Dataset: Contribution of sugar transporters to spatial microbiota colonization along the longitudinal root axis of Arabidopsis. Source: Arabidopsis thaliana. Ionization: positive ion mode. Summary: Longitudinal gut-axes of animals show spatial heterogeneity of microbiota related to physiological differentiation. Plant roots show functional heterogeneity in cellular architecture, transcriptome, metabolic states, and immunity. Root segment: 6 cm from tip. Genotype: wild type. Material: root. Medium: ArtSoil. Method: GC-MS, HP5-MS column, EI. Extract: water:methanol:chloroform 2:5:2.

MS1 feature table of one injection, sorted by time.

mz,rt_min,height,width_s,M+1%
189.084,14.98,1.6e4,2,-
133.051,14.98,1.5e4,2,-
219.117,14.98,1.4e4,1,-
92.995,14.98,1.3e4,1,7
133.018,14.98,1.2e4,2,-
169.074,14.98,1.2e4,1,-
203.099,14.98,1.1e4,1,-
305.152,14.98,1.1e4,1,-
361.180,14.98,1.0e4,1,39
221.093,14.98,9.3e3,3,-
257.111,14.98,9.2e3,1,-
143.058,14.98,9.2e3,2,15
271.128,14.98,8.1e3,1,23
157.073,14.98,7.2e3,2,18
306.157,14.98,7.0e3,1,-
381.129,14.98,6.8e3,1,32
130.074,14.98,5.9e3,2,-
317.153,14.98,5.9e3,2,-
163.069,14.98,5.8e3,2,-
167.018,14.98,5.3e3,2,15
150.055,14.98,5.2e3,2,-
113.045,14.98,5.1e3,1,-
229.116,14.98,4.9e3,2,-
233.110,14.98,4.2e3,1,-
81.037,14.98,4.1e3,1,-
190.088,14.98,4.0e3,2,-
220.119,14.98,3.8e3,2,-
242.124,14.98,3.7e3,2,-
231.112,14.98,3.6e3,1,-
151.044,14.98,3.4e3,2,-
265.096,14.98,3.2e3,1,-
170.078,14.98,3.1e3,2,-
471.182,14.98,3.0e3,1,-
183.057,14.98,3.0e3,2,-
134.046,14.98,2.7e3,2,-
225.060,14.98,2.7e3,2,21
72.042,14.98,2.7e3,2,-
318.156,14.98,2.6e3,1,-
109.033,14.98,2.3e3,1,-
244.126,14.99,4.7e3,2,-
450.222,14.99,3.6e3,2,-
183.053,14.99,3.3e3,2,-
486.206,14.99,2.9e3,1,-
281.061,15.00,2.0e4,2,-
503.125,15.00,9.7e3,2,50
429.104,15.00,8.9e3,2,45
355.083,15.00,7.1e3,2,34
282.062,15.00,6.5e3,2,-
207.041,15.00,5.7e3,3,-
283.060,15.00,3.7e3,2,22
156.089,15.00,3.4e3,2,-
342.030,15.00,3.0e3,2,-
460.972,15.00,2.5e3,1,45
341.030,15.01,7.5e3,2,-
415.053,15.01,4.6e3,2,-
326.981,15.01,2.4e3,2,30
217.109,15.05,9.4e3,2,-
117.043,15.06,3.9e3,3,15
131.077,15.06,5.6e3,2,-
129.043,15.06,2.9e3,2,-
116.057,15.06,3.8e3,2,-
226.133,15.06,3.0e3,2,21
133.040,15.06,2.4e3,2,-
316.186,15.06,2.4e3,2,-
156.089,15.13,3.2e3,2,-
227.108,15.15,4.4e3,1,26
353.128,15.15,2.4e3,2,25
217.110,15.16,1.0e4,2,25
292.144,15.19,4.3e3,2,30
333.150,15.19,4.1e3,3,35
319.165,15.20,3.2e3,4,-
143.058,15.21,2.8e3,2,-
189.083,15.22,1.5e4,2,-
221.092,15.22,3.1e3,6,26
203.097,15.22,2.9e3,2,-
169.075,15.22,2.5e3,2,-
243.126,15.22,2.5e3,2,-
345.152,15.22,2.4e3,2,38
157.073,15.22,2.4e3,3,-
117.041,15.22,5.3e3,2,-
305.152,15.22,5.1e3,2,-
435.203,15.22,3.9e3,2,44
190.085,15.22,3.5e3,1,-
345.149,15.22,3.2e3,2,29
207.098,15.22,2.5e3,1,-
200.118,15.23,2.5e3,2,-
291.141,15.26,6.3e3,2,31
117.074,15.26,4.1e3,2,-
201.089,15.26,3.7e3,1,22
157.108,15.27,3.0e3,2,-
207.040,15.29,2.8e3,5,-
217.108,15.29,7.7e3,2,-
361.180,15.29,2.8e3,3,32
218.118,15.30,2.6e3,2,-
218.114,15.31,2.9e3,6,-
237.139,15.31,4.8e3,2,-
333.201,15.31,2.7e3,2,34
217.111,15.32,7.7e3,1,-
129.043,15.33,6.3e3,2,-
311.251,15.33,3.3e3,2,25
117.041,15.33,1.1e4,2,14
217.104,15.33,7.1e3,2,-
67.056,15.33,2.3e3,3,-
447.167,15.36,3.7e3,2,42
292.144,15.36,3.7e3,1,-
327.124,15.36,2.8e3,2,21
174.119,15.38,7.5e3,2,19
145.035,15.38,3.0e3,1,-
204.106,15.39,1.1e4,4,-
117.072,15.41,3.8e3,2,-
286.265,15.42,3.2e3,2,18
308.161,15.42,2.6e3,2,-
423.201,15.42,2.5e3,3,42
189.083,15.42,1.8e4,2,-
157.074,15.42,1.7e4,2,14
129.076,15.42,1.6e4,2,-
359.166,15.42,1.4e4,2,35
277.157,15.42,1.3e4,2,-
103.061,15.42,1.2e4,2,10
435.199,15.42,1.1e4,2,33
331.170,15.42,1.0e4,2,36
191.097,15.42,9.3e3,2,19
229.116,15.42,7.4e3,2,26
133.040,15.42,7.3e3,2,-
291.137,15.42,5.3e3,2,-
190.086,15.42,4.4e3,2,-
245.112,15.42,3.8e3,2,27
406.196,15.42,3.2e3,2,-
169.073,15.42,3.1e3,2,-
405.192,15.42,3.0e3,2,-
220.106,15.42,2.8e3,2,-
423.205,15.42,2.8e3,2,38
407.190,15.42,2.5e3,2,-
433.188,15.43,1.8e4,2,39
117.041,15.43,1.2e4,2,10
143.057,15.43,8.5e3,2,12
345.149,15.43,5.6e3,2,33
89.045,15.43,4.6e3,2,-
523.242,15.43,3.0e3,2,37
379.175,15.43,2.9e3,2,39
102.052,15.43,2.5e3,2,-
169.075,15.43,2.3e3,2,19
150.058,15.43,2.4e3,5,-
297.144,15.45,8.5e3,1,-
295.114,15.46,1.5e4,2,29
207.041,15.46,1.3e4,2,22
281.062,15.46,1.1e4,2,28
369.136,15.46,6.8e3,2,-
355.083,15.46,3.6e3,1,33
341.032,15.46,2.6e3,2,-
140.037,15.47,4.1e3,2,-
322.142,15.47,3.9e3,2,29
370.135,15.47,2.7e3,2,-
305.148,15.48,4.1e3,1,-
246.122,15.48,3.5e3,2,27
290.116,15.48,2.3e3,2,-
213.138,15.51,1.2e4,2,19
327.283,15.51,4.6e3,2,-
125.100,15.51,4.5e3,1,-
153.132,15.51,4.4e3,2,-
174.111,15.51,4.0e3,2,-
127.099,15.51,3.6e3,2,-
182.171,15.51,3.3e3,2,-
101.041,15.51,2.8e3,3,-
196.187,15.51,2.8e3,2,-
70.037,15.51,2.5e3,1,-
159.089,15.51,1.9e4,2,19
111.085,15.51,1.9e4,2,-
227.154,15.51,1.6e4,2,19
97.068,15.51,1.6e4,2,-
97.103,15.51,1.6e4,2,-
271.218,15.51,1.5e4,2,-
109.105,15.51,1.4e4,1,14
85.051,15.51,1.4e4,2,-
215.153,15.51,1.4e4,2,-
69.034,15.51,1.3e4,2,-
84.060,15.51,1.3e4,2,-
99.068,15.51,1.2e4,2,-
299.251,15.51,1.2e4,1,26
93.072,15.51,1.2e4,2,-
241.171,15.51,1.1e4,1,22
173.105,15.51,1.1e4,1,-
89.044,15.51,1.1e4,2,12
157.074,15.51,9.9e3,2,17
195.181,15.51,9.9e3,1,-
105.041,15.51,9.6e3,2,-
199.122,15.51,9.5e3,2,-
283.219,15.51,9.4e3,2,-
83.052,15.51,9.0e3,2,-
112.092,15.51,8.8e3,2,-
188.126,15.51,7.5e3,2,-
121.105,15.51,7.1e3,1,15
71.087,15.51,7.1e3,2,-
107.089,15.51,7.1e3,1,13
255.186,15.51,7.0e3,2,23
312.259,15.51,6.1e3,1,-
91.058,15.51,5.9e3,2,13
135.120,15.51,5.8e3,2,16
134.067,15.51,5.7e3,1,-
86.057,15.51,5.4e3,2,-
